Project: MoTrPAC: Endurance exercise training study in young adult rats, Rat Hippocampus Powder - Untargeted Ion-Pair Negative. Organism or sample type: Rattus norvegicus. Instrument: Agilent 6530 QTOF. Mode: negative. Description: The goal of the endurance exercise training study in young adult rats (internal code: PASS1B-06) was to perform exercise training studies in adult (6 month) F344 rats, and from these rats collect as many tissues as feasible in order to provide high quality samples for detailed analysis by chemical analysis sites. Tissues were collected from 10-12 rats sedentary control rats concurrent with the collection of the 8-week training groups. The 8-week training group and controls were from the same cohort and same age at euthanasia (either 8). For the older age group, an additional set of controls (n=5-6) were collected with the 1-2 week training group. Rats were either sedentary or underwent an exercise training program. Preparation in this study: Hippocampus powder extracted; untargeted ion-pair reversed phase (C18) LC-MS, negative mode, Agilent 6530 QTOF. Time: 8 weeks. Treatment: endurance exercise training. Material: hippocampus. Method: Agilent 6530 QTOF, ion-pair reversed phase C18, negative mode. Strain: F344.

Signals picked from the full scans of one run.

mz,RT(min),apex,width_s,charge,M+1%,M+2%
612.048,2.47,1.3e3,11,-,-,-
443.004,2.47,1.3e3,8,-,-,-
616.070,2.47,1.2e3,6,-,-,-
401.051,2.49,3.5e3,5,-,-,-
134.048,2.49,1.9e3,9,-,-,-
483.055,2.49,1.8e3,16,-,-,-
523.009,2.49,1.4e3,11,-,-,-
692.058,2.49,1.4e3,14,-,-,-
689.088,2.49,1.3e3,5,-,-,-
587.040,2.49,1.1e3,7,-,-,-
505.037,2.51,2.9e3,8,1,37,-
429.051,2.51,1.4e3,6,-,-,-
516.990,2.51,1.4e3,8,-,-,-
581.009,2.52,1.0e3,9,-,-,-
560.982,2.52,1.0e3,7,-,-,-
464.986,2.52,1.0e3,6,-,-,-
720.974,2.54,1.4e3,19,-,-,-
982.996,2.54,1.2e3,28,-,-,-
692.916,2.54,1.0e3,13,-,-,-
732.930,2.56,1.5e3,11,-,-,-
132.923,2.56,1.0e3,5,-,-,-
638.972,2.57,2.3e3,22,-,-,-
474.968,2.57,1.8e3,28,-,-,-
299.006,2.57,1.6e3,9,-,-,-
634.885,2.57,1.2e3,19,-,-,-
696.930,2.57,1.1e3,10,-,-,-
392.967,2.57,1.1e3,27,-,-,-
556.971,2.59,3.6e3,13,-,-,-
545.013,2.59,1.5e3,19,-,-,-
714.958,2.59,1.1e3,16,-,-,-
640.960,2.59,1.1e3,13,-,-,-
576.944,2.59,1.1e3,11,-,-,-
636.968,2.59,1.1e3,13,-,-,-
796.958,2.59,1.0e3,17,-,-,-
538.996,2.61,2.3e3,21,-,-,-
738.950,2.61,1.5e3,6,-,-,-
644.984,2.61,1.1e3,9,-,-,-
463.010,2.62,2.4e3,15,-,-,-
656.955,2.62,1.5e3,10,-,-,-
456.996,2.62,1.4e3,22,-,-,-
558.965,2.62,1.3e3,25,-,-,-
562.986,2.62,1.3e3,28,-,-,-
722.970,2.62,1.0e3,9,-,-,-
632.885,2.62,9.4e2,24,-,-,-
480.985,2.64,2.4e3,23,-,-,-
374.993,2.64,1.5e3,15,-,-,-
1038.934,2.66,1.8e3,40,-,-,-
532.921,2.66,1.6e3,11,-,-,-
482.983,2.66,1.1e3,14,-,-,-
511.951,2.66,1.1e3,16,-,-,-
614.981,2.66,1.1e3,11,-,-,-
614.919,2.66,1.1e3,10,-,-,-
632.952,2.66,1.1e3,20,-,-,-
552.883,2.66,1.1e3,11,-,-,-
572.942,2.66,9.4e2,9,-,-,-
381.009,2.67,1.4e3,21,-,-,-
580.984,2.67,1.3e3,8,-,-,-
498.983,2.67,1.2e3,23,-,-,-
504.999,2.67,9.4e2,13,-,-,-
598.959,2.69,1.5e3,14,-,-,-
476.965,2.69,1.3e3,7,-,-,-
592.936,2.69,1.2e3,17,-,-,-
698.936,2.69,1.1e3,12,-,-,-
680.962,2.69,1.1e3,19,-,-,-
534.917,2.69,1.0e3,22,-,-,-
712.876,2.69,1.0e3,8,-,-,-
514.957,2.71,9.5e2,15,-,-,-
656.949,2.76,1.3e3,9,-,-,-
516.954,2.76,1.2e3,22,-,-,-
614.925,2.77,1.0e3,11,-,-,-
574.952,2.79,1.0e3,22,-,-,-
576.939,2.81,1.2e3,16,-,-,-
234.975,2.84,1.5e3,5,-,-,-
129.061,3.02,1.3e3,9,-,-,-
1037.931,3.07,3.8e3,117,-,-,-
534.922,3.14,1.1e3,14,-,-,-
529.924,3.15,9.3e2,6,-,-,-
498.982,3.19,1.2e3,15,-,-,-
511.951,3.20,1.3e3,11,-,-,-
656.951,3.20,1.0e3,24,-,-,-
616.916,3.20,1.0e3,9,-,-,-
598.956,3.22,9.5e2,24,-,-,-
374.992,3.24,1.2e3,26,-,-,-
158.939,3.25,3.2e3,34,-,-,-
216.854,3.29,2.8e3,61,-,-,-
574.957,3.29,1.2e3,12,-,-,-
159.940,3.30,1.0e3,48,-,-,-
580.985,3.32,1.1e3,28,-,-,-
538.998,3.32,1.0e3,24,-,-,-
529.927,3.35,1.1e3,8,-,-,-
422.997,3.49,1.0e3,29,-,-,-
1079.942,3.50,1.2e3,14,-,-,-
234.975,3.52,9.6e2,24,-,-,-
102.976,3.54,1.5e3,3,-,-,-
1051.946,3.54,1.1e3,18,-,-,-
267.073,3.55,2.0e3,5,-,-,-
1033.988,3.55,9.9e2,62,-,-,-
436.109,3.57,1.4e3,7,-,-,-
500.079,3.59,1.0e3,15,-,-,-
639.080,3.59,9.4e2,7,-,-,-
